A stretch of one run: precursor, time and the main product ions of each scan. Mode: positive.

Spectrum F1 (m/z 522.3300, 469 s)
446.2929 = 26 | 445.2931 = 100 |
417.3028 = 11 | 353.1721 = 9 |
333.2121 = 8 | 316.1974 = 26 |
315.1928 = 92 | 313.1772 = 36 |
297.1837 = 34 | 295.1662 = 17 |
287.1986 = 31 | 270.1938 = 8 |
269.1876 = 31 | 259.1309 = 9 |
201.0907 = 10 | 191.1049 = 12 |
177.0905 = 8 | 123.0800 = 10

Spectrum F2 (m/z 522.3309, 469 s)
447.3022 = 6 | 446.2946 = 29 |
445.2916 = 100 | 417.2963 = 9 |
353.1660 = 6 | 333.2030 = 9 |
316.1965 = 17 | 315.1941 = 65 |
313.1780 = 31 | 298.1908 = 6 |
297.1840 = 25 | 295.1688 = 14 |
287.1984 = 20 | 269.1883 = 18 |
267.1742 = 6 | 259.1321 = 6 |
219.0999 = 9 | 191.1057 = 8

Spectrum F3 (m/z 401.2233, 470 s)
383.2235 = 10 | 365.2098 = 13 |
314.1813 = 23 | 313.1782 = 100 |
296.1721 = 13 | 295.1683 = 72 |
285.1834 = 4 | 283.1703 = 4 |
277.1554 = 11 | 267.1748 = 10 |
253.1210 = 4 | 227.1433 = 5 |
225.1306 = 7 | 211.1102 = 9 |
199.1124 = 6 | 189.0889 = 11 |
171.0770 = 5 | 161.0948 = 7

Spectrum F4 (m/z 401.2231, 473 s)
383.2263 = 10 | 365.2105 = 12 |
343.2560 = 4 | 314.1811 = 23 |
313.1794 = 100 | 296.1718 = 17 |
295.1673 = 65 | 285.1860 = 5 |
277.1551 = 10 | 267.1750 = 10 |
253.1225 = 5 | 227.1426 = 6 |
211.1107 = 9 | 199.1111 = 9 |
189.0895 = 11 | 187.1087 = 7 |
171.0780 = 5 | 161.0957 = 8

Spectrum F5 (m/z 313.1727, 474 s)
295.1673 = 100 | 267.1716 = 47 |
253.1190 = 28 | 235.1099 = 24 |
225.1270 = 48 | 217.1220 = 28 |
211.1119 = 24 | 209.1289 = 21 |
207.1155 = 23 | 197.1341 = 23 |
191.1058 = 28 | 189.0942 = 16 |
181.0994 = 16 | 171.0779 = 31 |
145.1049 = 17 | 131.0859 = 17 |
123.0790 = 34 | 105.0693 = 20

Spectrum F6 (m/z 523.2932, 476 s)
521.2905 = 22 | 446.2573 = 8 |
445.2547 = 21 | 353.1708 = 19 |
331.1819 = 6 | 315.1894 = 8 |
314.1851 = 20 | 313.1780 = 100 |
296.1709 = 6 | 295.1686 = 37 |
267.1737 = 19 | 251.1419 = 13 |
249.1634 = 6 | 225.1266 = 7 |
207.1174 = 9 | 175.1105 = 10 |
175.0719 = 6 | 133.0656 = 11

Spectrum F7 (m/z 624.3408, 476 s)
416.2096 = 4 | 415.2081 = 21 |
409.2366 = 8 | 356.1923 = 8 |
355.1891 = 33 | 338.1817 = 21 |
337.1791 = 98 | 314.1816 = 7 |
313.1783 = 45 | 296.1723 = 20 |
295.1683 = 100 | 278.1586 = 11 |
277.1572 = 56 | 267.1725 = 12 |
249.1600 = 4 | 183.1152 = 5 |
121.1017 = 5 | 97.0651 = 13

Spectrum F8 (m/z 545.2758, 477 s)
355.1713 = 2 | 354.1764 = 18 |
353.1712 = 100 | 336.1720 = 3 |
335.1611 = 11 | 315.1967 = 3 |
314.1819 = 20 | 313.1777 = 12 |
296.1696 = 6 | 295.1590 = 7 |
277.1578 = 3 | 268.1817 = 3 |
267.1714 = 3 | 252.1451 = 2 |
87.0461 = 3

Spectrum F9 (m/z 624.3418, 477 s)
416.2189 = 5 | 415.2119 = 23 |
409.2367 = 10 | 356.1920 = 9 |
355.1900 = 35 | 338.1821 = 21 |
337.1787 = 98 | 314.1841 = 9 |
313.1791 = 40 | 296.1710 = 23 |
295.1685 = 100 | 278.1609 = 11 |
277.1575 = 60 | 267.1731 = 12 |
249.1602 = 6 | 199.1117 = 5 |
183.1155 = 6 | 97.0645 = 14

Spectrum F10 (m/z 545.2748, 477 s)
355.1737 = 3 | 354.1729 = 16 |
353.1710 = 100 | 335.1595 = 9 |
315.1773 = 3 | 314.1783 = 17 |
313.1766 = 13 | 296.1715 = 6 |
295.1765 = 4 | 295.1519 = 4 |
87.0457 = 2

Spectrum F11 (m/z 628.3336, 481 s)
552.3029 = 28 | 551.3016 = 73 |
429.2610 = 10 | 369.2419 = 12 |
300.2008 = 22 | 299.1981 = 87 |
282.1878 = 23 | 281.1893 = 100 |
271.2055 = 21 | 253.1931 = 40 |
243.1363 = 10 | 225.1618 = 15 |
225.1306 = 9 | 199.1111 = 9 |
185.0970 = 11 | 161.1312 = 15 |
145.1022 = 10 | 105.0333 = 50

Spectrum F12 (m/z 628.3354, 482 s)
552.3000 = 23 | 551.2971 = 75 |
429.2600 = 11 | 387.2505 = 7 |
369.2402 = 10 | 313.2178 = 8 |
300.2009 = 25 | 299.1986 = 91 |
282.1918 = 26 | 281.1894 = 100 |
271.2033 = 18 | 254.1966 = 8 |
253.1948 = 33 | 239.1440 = 8 |
225.1634 = 14 | 211.1459 = 7 |
175.1455 = 8 | 105.0336 = 57

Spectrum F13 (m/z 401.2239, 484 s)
384.2242 = 7 | 383.2199 = 23 |
365.2080 = 14 | 314.1808 = 24 |
313.1783 = 100 | 296.1715 = 20 |
295.1674 = 78 | 277.1579 = 10 |
271.1317 = 5 | 267.1726 = 11 |
253.1559 = 5 | 227.1426 = 6 |
225.1251 = 8 | 211.1112 = 9 |
199.1101 = 8 | 189.0902 = 13 |
187.1082 = 6 | 161.0948 = 11

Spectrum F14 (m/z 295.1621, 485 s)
295.1657 = 100 | 278.1642 = 7 |
277.1587 = 96 | 267.1725 = 9 |
265.1554 = 9 | 262.1324 = 10 |
251.1409 = 5 | 249.1618 = 12 |
249.1291 = 7 | 237.1216 = 9 |
236.1242 = 5 | 235.1448 = 5 |
234.1360 = 8 | 225.1277 = 10 |
219.1168 = 5 | 209.1309 = 7 |
207.1248 = 6 | 183.1195 = 6

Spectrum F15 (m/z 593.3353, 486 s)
402.2352 = 9 | 401.2305 = 32 |
383.2166 = 9 | 365.2104 = 9 |
314.1821 = 14 | 313.1780 = 64 |
296.1707 = 22 | 295.1681 = 100 |
277.1572 = 21 | 267.1721 = 15 |
225.1259 = 6 | 211.1106 = 7 |
199.1102 = 6 | 189.0878 = 5 |
187.1114 = 5 | 183.1168 = 5 |
159.0808 = 5 | 97.0656 = 10

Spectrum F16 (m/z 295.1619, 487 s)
278.1617 = 25 | 277.1584 = 100 |
267.1720 = 21 | 265.1591 = 18 |
262.1323 = 14 | 251.1447 = 19 |
249.1620 = 31 | 249.1333 = 12 |
247.1127 = 7 | 237.1263 = 12 |
236.1153 = 7 | 234.1387 = 8 |
225.1222 = 18 | 211.1108 = 7 |
209.1332 = 10 | 209.0971 = 7 |
207.1151 = 20 | 183.1140 = 7

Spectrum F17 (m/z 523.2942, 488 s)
331.1918 = 7 | 314.1814 = 20 |
313.1780 = 100 | 296.1704 = 12 |
295.1676 = 46 | 285.1828 = 8 |
277.1555 = 8 | 267.1721 = 16 |
253.1218 = 6 | 249.1630 = 6 |
225.1281 = 9 | 211.1111 = 7 |
193.0856 = 11 | 175.1117 = 21 |
175.0742 = 6 | 159.0807 = 7 |
139.1111 = 6 | 133.0646 = 18

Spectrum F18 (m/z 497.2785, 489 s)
409.2367 = 10 | 313.1777 = 10 |
297.1831 = 8 | 296.1708 = 22 |
295.1676 = 100 | 279.1691 = 3 |
278.1603 = 8 | 277.1566 = 35 |
269.1883 = 5 | 267.1734 = 14 |
249.1616 = 3 | 239.1079 = 5 |
225.1274 = 4 | 211.1133 = 3 |
201.1242 = 3 | 183.1147 = 4 |
159.0785 = 4 | 97.0650 = 15

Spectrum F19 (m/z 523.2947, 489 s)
331.1901 = 7 | 314.1805 = 22 |
313.1790 = 100 | 296.1711 = 11 |
295.1680 = 49 | 285.1845 = 9 |
277.1572 = 11 | 267.1728 = 20 |
253.1207 = 5 | 249.1633 = 7 |
225.1252 = 8 | 207.1140 = 5 |
193.0854 = 11 | 175.1112 = 17 |
175.0748 = 7 | 159.0808 = 8 |
139.1108 = 5 | 133.0648 = 21

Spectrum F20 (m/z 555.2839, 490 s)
343.1572 = 8 | 325.1423 = 18 |
313.1440 = 6 | 307.1277 = 12 |
306.1718 = 11 | 297.1491 = 10 |
295.1325 = 6 | 279.1342 = 11 |
268.1399 = 6 | 267.1381 = 37 |
254.1225 = 12 | 253.1210 = 57 |
251.1406 = 7 | 249.1247 = 10 |
178.1300 = 15 | 177.1263 = 100 |
107.0500 = 44 | 83.0854 = 7

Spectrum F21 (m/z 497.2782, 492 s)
410.2428 = 3 | 409.2356 = 9 |
313.1776 = 8 | 297.1815 = 8 |
296.1712 = 21 | 295.1672 = 100 |
278.1613 = 3 | 277.1570 = 16 |
269.1881 = 4 | 268.1759 = 3 |
267.1738 = 19 | 253.1204 = 2 |
249.1602 = 3 | 239.1056 = 3 |
225.1264 = 2 | 183.1106 = 5 |
159.0783 = 4 | 97.0650 = 16

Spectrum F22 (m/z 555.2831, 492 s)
343.1568 = 10 | 325.1476 = 8 |
313.1782 = 12 | 307.1320 = 10 |
306.1663 = 16 | 297.1480 = 13 |
295.1365 = 11 | 279.1366 = 18 |
268.1398 = 9 | 267.1345 = 35 |
254.1302 = 8 | 253.1212 = 49 |
249.1262 = 14 | 225.0887 = 8 |
178.1297 = 17 | 177.1267 = 100 |
107.0490 = 45 | 83.0860 = 8

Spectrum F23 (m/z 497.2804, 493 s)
410.2408 = 2 | 409.2322 = 8 |
313.1795 = 7 | 297.1805 = 4 |
296.1708 = 21 | 295.1683 = 100 |
277.1575 = 11 | 269.1891 = 3 |
268.1738 = 3 | 267.1726 = 18 |
239.1037 = 4 | 225.1263 = 3 |
211.1073 = 2 | 183.1158 = 4 |
159.0788 = 4 | 97.0650 = 18

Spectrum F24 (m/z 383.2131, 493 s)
381.3293 = 5 | 365.2081 = 18 |
314.1862 = 14 | 313.1780 = 100 |
297.1741 = 5 | 296.1711 = 13 |
295.1675 = 70 | 279.1385 = 5 |
277.1577 = 7 | 271.1311 = 7 |
267.1739 = 8 | 225.1295 = 7 |
212.1207 = 5 | 211.1111 = 7 |
199.1160 = 6 | 194.1213 = 6 |
187.1133 = 5 | 135.0802 = 5

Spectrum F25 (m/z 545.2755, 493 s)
545.2836 = 95 | 354.1767 = 18 |
353.1709 = 100 | 335.1635 = 8 |
315.1847 = 2 | 314.1830 = 18 |
313.1784 = 20 | 296.1696 = 6 |
295.1696 = 10 | 267.1676 = 5 |
253.1251 = 3

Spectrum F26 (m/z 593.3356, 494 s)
402.2345 = 8 | 401.2309 = 33 |
383.2196 = 8 | 365.2089 = 8 |
314.1812 = 14 | 313.1791 = 57 |
296.1710 = 24 | 295.1681 = 100 |
277.1571 = 14 | 267.1733 = 14 |
239.1048 = 5 | 225.1261 = 6 |
211.1106 = 5 | 199.1109 = 5 |
189.0897 = 6 | 183.1159 = 5 |
159.0810 = 4 | 97.0651 = 9

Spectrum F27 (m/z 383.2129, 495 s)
383.2162 = 14 | 366.2088 = 6 |
365.2105 = 23 | 314.1832 = 24 |
313.1780 = 100 | 297.1640 = 6 |
296.1679 = 20 | 295.1687 = 94 |
277.1565 = 12 | 271.1355 = 8 |
267.1707 = 10 | 253.1165 = 8 |
227.1368 = 7 | 225.1236 = 13 |
212.1240 = 8 | 211.1104 = 9 |
173.0957 = 7 | 159.0804 = 6

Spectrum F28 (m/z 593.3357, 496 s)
402.2350 = 9 | 401.2318 = 32 |
383.2205 = 9 | 365.2106 = 9 |
314.1818 = 13 | 313.1788 = 59 |
296.1719 = 23 | 295.1686 = 100 |
277.1570 = 14 | 267.1741 = 14 |
239.1052 = 4 | 225.1258 = 6 |
211.1113 = 6 | 199.1117 = 5 |
189.0900 = 6 | 161.0958 = 5 |
159.0809 = 5 | 97.0649 = 9

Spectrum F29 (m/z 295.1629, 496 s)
278.1639 = 17 | 277.1589 = 100 |
267.1731 = 66 | 265.1585 = 55 |
264.1451 = 20 | 262.1336 = 29 |
251.1419 = 44 | 249.1624 = 58 |
249.1273 = 21 | 237.1262 = 21 |
235.1454 = 29 | 235.1086 = 25 |
225.1253 = 91 | 223.1087 = 18 |
209.1292 = 23 | 207.1165 = 26 |
183.1200 = 20 | 145.0989 = 22

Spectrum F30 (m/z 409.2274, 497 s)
313.1788 = 2 | 296.1720 = 17 |
295.1678 = 100 | 277.1595 = 8 |
267.1708 = 11 | 253.1479 = 2 |
253.1207 = 2 | 252.1121 = 2 |
239.1055 = 2 | 226.1297 = 7 |
225.1260 = 55 | 213.1279 = 3 |
199.1112 = 2 | 197.1290 = 4 |
147.0923 = 2 | 143.0831 = 2 |
119.0859 = 2 | 97.0654 = 19

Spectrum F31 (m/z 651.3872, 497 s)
445.2398 = 6 | 409.2386 = 6 |
402.2338 = 8 | 401.2298 = 69 |
383.2178 = 16 | 365.2102 = 11 |
357.1877 = 4 | 339.1785 = 9 |
314.1858 = 5 | 313.1784 = 51 |
296.1670 = 9 | 295.1678 = 100 |
277.1573 = 12 | 267.1774 = 5 |
225.1255 = 5 | 199.1118 = 4 |
173.0919 = 4 | 97.0669 = 6

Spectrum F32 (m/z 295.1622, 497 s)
278.1628 = 21 | 277.1579 = 100 |
267.1750 = 50 | 265.1582 = 46 |
264.1457 = 13 | 262.1318 = 34 |
251.1440 = 42 | 249.1641 = 46 |
249.1272 = 17 | 239.1009 = 15 |
237.1648 = 14 | 235.1122 = 19 |
225.1276 = 80 | 223.1061 = 17 |
207.1163 = 25 | 195.1162 = 22 |
183.1149 = 15 | 145.1026 = 14

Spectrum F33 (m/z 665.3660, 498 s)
473.2293 = 9 | 415.2151 = 12 |
409.2311 = 14 | 367.1700 = 16 |
355.1909 = 39 | 338.1834 = 12 |
337.1777 = 70 | 314.1811 = 14 |
313.1736 = 31 | 297.1784 = 9 |
297.1523 = 8 | 296.1688 = 15 |
295.1672 = 100 | 277.1547 = 82 |
269.1949 = 12 | 183.1232 = 9 |
147.0850 = 8 | 121.1020 = 11

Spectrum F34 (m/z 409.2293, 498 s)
409.2334 = 7 | 296.1718 = 17 |
295.1667 = 100 | 277.1587 = 6 |
267.1728 = 18 | 253.1172 = 6 |
239.1076 = 5 | 227.1343 = 4 |
226.1272 = 7 | 225.1250 = 50 |
213.1262 = 4 | 209.1380 = 3 |
207.1159 = 4 | 183.1059 = 4 |
173.0987 = 3 | 159.0765 = 4 |
147.0779 = 5 | 97.0647 = 27

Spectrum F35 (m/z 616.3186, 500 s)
424.2172 = 25 | 423.2121 = 100 |
401.2322 = 4 | 353.1674 = 4 |
336.2526 = 17 | 336.1697 = 9 |
335.1607 = 48 | 317.1505 = 9 |
313.1788 = 6 | 299.1992 = 10 |
295.1682 = 6 | 282.1892 = 8 |
281.1888 = 25 | 253.1971 = 7 |
225.1656 = 5 | 225.1287 = 5 |
215.1011 = 5 | 105.0327 = 6

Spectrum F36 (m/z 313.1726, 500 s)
296.1747 = 24 | 295.1700 = 100 |
285.1854 = 19 | 277.1588 = 18 |
267.1753 = 57 | 253.1205 = 26 |
229.1214 = 17 | 227.1414 = 18 |
225.1271 = 47 | 217.1196 = 29 |
211.1095 = 25 | 207.1149 = 29 |
199.1112 = 33 | 197.1323 = 28 |
191.1040 = 20 | 181.1026 = 21 |
173.0979 = 18 | 123.0784 = 27

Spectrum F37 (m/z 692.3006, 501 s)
631.2894 = 31 | 509.2420 = 10 |
372.2233 = 18 | 371.2194 = 29 |
343.2191 = 11 | 298.1876 = 16 |
297.1853 = 100 | 280.1793 = 28 |
279.1721 = 81 | 269.1896 = 41 |
252.1868 = 11 | 251.1776 = 29 |
223.1470 = 23 | 173.1315 = 12 |
159.1161 = 13 | 105.0339 = 42 |
102.0909 = 12 | 88.0750 = 21

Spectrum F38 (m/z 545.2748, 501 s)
355.1761 = 3 | 354.1749 = 15 |
353.1711 = 100 | 336.1654 = 2 |
335.1605 = 7 | 315.1860 = 5 |
314.1835 = 20 | 313.1770 = 19 |
296.1702 = 4 | 295.1683 = 5 |
267.1716 = 3

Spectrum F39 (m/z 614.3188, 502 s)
423.2123 = 15 | 415.2480 = 6 |
403.2259 = 6 | 355.2256 = 14 |
335.1611 = 6 | 300.2012 = 8 |
299.1989 = 48 | 282.1911 = 19 |
281.1895 = 100 | 271.2036 = 10 |
263.1786 = 5 | 254.1972 = 8 |
253.1940 = 33 | 239.1425 = 7 |
225.1624 = 10 | 225.1267 = 9 |
211.1456 = 4 | 105.0333 = 20

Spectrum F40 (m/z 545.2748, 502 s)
355.1699 = 3 | 354.1745 = 20 |
353.1709 = 100 | 335.1583 = 14 |
315.1835 = 5 | 314.1826 = 33 |
313.1769 = 23 | 296.1715 = 4 |
295.1714 = 7

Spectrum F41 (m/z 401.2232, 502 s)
384.2240 = 7 | 383.2202 = 35 |
365.2104 = 11 | 314.1818 = 25 |
313.1786 = 100 | 296.1693 = 15 |
295.1686 = 89 | 277.1602 = 13 |
267.1734 = 14 | 255.1273 = 6 |
227.1429 = 7 | 225.1273 = 8 |
211.1100 = 6 | 199.1098 = 8 |
189.0904 = 9 | 187.1127 = 6 |
161.0954 = 6 | 159.0800 = 6

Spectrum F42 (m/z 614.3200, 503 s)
423.2121 = 6 | 415.2459 = 9 |
403.2245 = 7 | 355.2256 = 14 |
300.2025 = 12 | 299.1996 = 51 |
282.1924 = 25 | 281.1897 = 100 |
271.2046 = 10 | 254.1966 = 6 |
253.1952 = 33 | 239.1780 = 5 |
239.1420 = 7 | 225.1636 = 8 |
225.1255 = 9 | 197.1317 = 5 |
161.1320 = 6 | 105.0334 = 21

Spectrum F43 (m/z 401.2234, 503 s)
384.2222 = 12 | 383.2205 = 40 |
365.2108 = 13 | 314.1810 = 19 |
313.1799 = 100 | 311.1839 = 6 |
296.1722 = 15 | 295.1679 = 89 |
277.1583 = 12 | 267.1735 = 16 |
255.1251 = 6 | 253.1247 = 7 |
225.1276 = 7 | 215.1273 = 6 |
199.1101 = 8 | 189.0913 = 11 |
187.1099 = 7 | 161.0938 = 8

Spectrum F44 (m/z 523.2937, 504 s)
331.1899 = 11 | 314.1812 = 27 |
313.1770 = 100 | 297.1828 = 17 |
296.1721 = 8 | 295.1703 = 28 |
285.1791 = 4 | 277.1615 = 7 |
268.1725 = 5 | 267.1739 = 18 |
253.1181 = 5 | 229.1230 = 5 |
225.1258 = 5 | 199.1114 = 4 |
183.1131 = 8 | 175.1116 = 11 |
133.0642 = 22 | 109.1026 = 6

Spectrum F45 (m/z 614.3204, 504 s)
415.2463 = 8 | 403.2253 = 7 |
355.2263 = 12 | 300.2032 = 11 |
299.1999 = 51 | 282.1927 = 22 |
281.1897 = 100 | 271.2042 = 11 |
263.1787 = 6 | 254.1961 = 7 |
253.1946 = 37 | 239.1418 = 8 |
225.1629 = 9 | 225.1277 = 10 |
211.1477 = 6 | 197.1315 = 5 |
161.1318 = 5 | 105.0338 = 22

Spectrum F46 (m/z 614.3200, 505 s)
415.2469 = 8 | 403.2246 = 6 |
355.2264 = 13 | 300.2014 = 10 |
299.1997 = 51 | 282.1927 = 25 |
281.1899 = 100 | 271.2051 = 11 |
263.1793 = 5 | 254.1986 = 7 |
253.1948 = 36 | 239.1425 = 7 |
225.1625 = 9 | 225.1266 = 10 |
211.1474 = 5 | 197.1320 = 5 |
161.1328 = 6 | 105.0336 = 21

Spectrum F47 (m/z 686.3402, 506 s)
610.3111 = 16 | 609.3054 = 39 |
549.2876 = 10 | 461.2305 = 20 |
427.2458 = 20 | 385.2358 = 13 |
357.2048 = 17 | 339.1942 = 15 |
315.1938 = 17 | 298.1870 = 25 |
297.1838 = 96 | 280.1760 = 21 |
279.1731 = 100 | 269.1892 = 24 |
251.1792 = 36 | 223.1471 = 10 |
105.0336 = 65 | 88.0763 = 16

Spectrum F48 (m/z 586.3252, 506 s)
510.2930 = 32 | 509.2857 = 90 |
421.2327 = 8 | 387.2483 = 11 |
300.2012 = 24 | 299.2003 = 100 |
281.1908 = 48 | 271.2038 = 35 |
253.1956 = 29 | 241.1575 = 10 |
225.1659 = 8 | 203.1068 = 9 |
175.1485 = 9 | 161.1329 = 7 |
159.1150 = 9 | 145.1014 = 12 |
119.0833 = 10 | 105.0338 = 72

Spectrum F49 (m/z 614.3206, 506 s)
415.2465 = 8 | 403.2262 = 6 |
355.2259 = 12 | 300.2032 = 10 |
299.1994 = 51 | 282.1933 = 23 |
281.1899 = 100 | 271.2042 = 11 |
263.1792 = 6 | 254.1979 = 7 |
253.1943 = 34 | 239.1421 = 7 |
225.1635 = 8 | 225.1268 = 9 |
211.1471 = 6 | 197.1325 = 5 |
161.1322 = 6 | 105.0337 = 22

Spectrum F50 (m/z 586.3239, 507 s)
510.2924 = 33 | 509.2878 = 100 |
423.2122 = 8 | 387.2540 = 7 |
300.2018 = 26 | 299.1990 = 88 |
282.1945 = 10 | 281.1908 = 35 |
271.2034 = 31 | 257.1910 = 8 |
253.1957 = 20 | 243.1363 = 11 |
241.1581 = 8 | 225.1236 = 8 |
203.1040 = 8 | 175.1466 = 14 |
119.0854 = 11 | 105.0340 = 63

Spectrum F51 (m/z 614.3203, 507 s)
415.2473 = 8 | 403.2270 = 6 |
355.2255 = 13 | 300.2034 = 11 |
299.1996 = 52 | 282.1931 = 24 |
281.1901 = 100 | 271.2051 = 12 |
263.1783 = 5 | 254.1974 = 7 |
253.1944 = 34 | 239.1417 = 7 |
225.1627 = 10 | 225.1275 = 11 |
211.1475 = 5 | 197.1325 = 5 |
161.1324 = 6 | 105.0335 = 23

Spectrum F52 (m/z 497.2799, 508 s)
313.1774 = 3 | 297.1824 = 2 |
296.1749 = 6 | 295.1677 = 41 |
279.1635 = 3 | 278.1609 = 24 |
277.1578 = 100 | 267.1703 = 5 |
249.1599 = 3 | 209.1292 = 2 |
201.1273 = 10 | 183.1161 = 3 |
159.0754 = 2 | 97.0654 = 4

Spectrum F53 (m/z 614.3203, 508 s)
415.2467 = 8 | 403.2266 = 7 |
355.2254 = 13 | 300.2019 = 11 |
299.2000 = 52 | 282.1930 = 22 |
281.1898 = 100 | 271.2045 = 11 |
263.1782 = 6 | 254.1982 = 8 |
253.1947 = 34 | 239.1424 = 7 |
225.1631 = 9 | 225.1271 = 10 |
211.1470 = 5 | 197.1319 = 5 |
161.1321 = 6 | 105.0337 = 22

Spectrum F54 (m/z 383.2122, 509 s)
314.1787 = 17 | 313.1787 = 100 |
297.1815 = 10 | 295.1679 = 87 |
277.1644 = 8 | 271.1375 = 8 |
267.1735 = 20 | 255.1345 = 10 |
253.1201 = 18 | 225.1258 = 12 |
212.1166 = 10 | 201.0899 = 18 |
194.1152 = 17 | 181.0483 = 9 |
173.0948 = 21 | 163.0751 = 27 |
137.0976 = 8 | 135.0808 = 18

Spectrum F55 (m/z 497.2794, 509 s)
495.2924 = 4 | 313.1793 = 5 |
297.1796 = 4 | 296.1726 = 10 |
295.1693 = 39 | 279.1647 = 4 |
278.1595 = 21 | 277.1578 = 100 |
267.1721 = 5 | 249.1610 = 7 |
201.1264 = 10 | 159.0798 = 2 |
97.0653 = 4

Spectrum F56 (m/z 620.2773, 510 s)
561.2737 = 8 | 560.2690 = 28 |
559.2680 = 100 | 498.2549 = 12 |
497.2523 = 32 | 437.2278 = 20 |
403.2274 = 10 | 355.2266 = 9 |
299.1974 = 66 | 282.1927 = 23 |
281.1886 = 86 | 271.2067 = 28 |
263.1787 = 8 | 254.2035 = 8 |
253.1933 = 50 | 243.1728 = 7 |
225.1259 = 11 | 105.0337 = 71

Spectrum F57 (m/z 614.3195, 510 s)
415.2464 = 7 | 403.2256 = 6 |
355.2261 = 12 | 300.2032 = 10 |
299.2002 = 50 | 282.1931 = 22 |
281.1899 = 100 | 271.2049 = 12 |
263.1777 = 5 | 254.1982 = 8 |
253.1951 = 35 | 239.1416 = 7 |
225.1631 = 10 | 225.1272 = 10 |
211.1469 = 6 | 197.1325 = 6 |
161.1320 = 5 | 105.0339 = 23

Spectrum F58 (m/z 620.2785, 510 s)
561.2802 = 10 | 560.2734 = 50 |
559.2662 = 100 | 497.2512 = 43 |
437.2305 = 18 | 403.2294 = 10 |
300.2031 = 16 | 299.1999 = 62 |
282.1952 = 27 | 281.1899 = 96 |
271.2032 = 18 | 254.1979 = 11 |
253.1958 = 46 | 225.1273 = 11 |
215.1435 = 11 | 175.1471 = 11 |
157.1022 = 9 | 105.0336 = 66

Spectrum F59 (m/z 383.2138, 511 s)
381.3249 = 9 | 314.1849 = 14 |
313.1797 = 87 | 296.1710 = 13 |
295.1693 = 100 | 267.1728 = 27 |
255.1277 = 13 | 253.1206 = 9 |
239.1427 = 20 | 225.1252 = 21 |
212.1221 = 11 | 201.0894 = 13 |
197.1322 = 10 | 181.0494 = 18 |
173.0967 = 15 | 163.0713 = 13 |
135.0801 = 12 | 109.0633 = 10

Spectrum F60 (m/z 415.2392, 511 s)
415.2434 = 42 | 379.2362 = 14 |
353.2740 = 17 | 313.1785 = 100 |
299.2028 = 13 | 296.1735 = 14 |
295.1689 = 57 | 281.1901 = 70 |
253.1955 = 47 | 253.1654 = 14 |
239.1714 = 14 | 239.1371 = 32 |
227.1244 = 14 | 211.1104 = 13 |
171.1149 = 13 | 145.1007 = 15 |
119.0874 = 13 | 105.0671 = 17

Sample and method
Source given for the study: eudicotyledons
Mass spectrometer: Maxis II q-TOF
Preparation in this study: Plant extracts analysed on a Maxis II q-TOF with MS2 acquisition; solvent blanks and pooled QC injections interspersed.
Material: stem
Title: Various plant parts
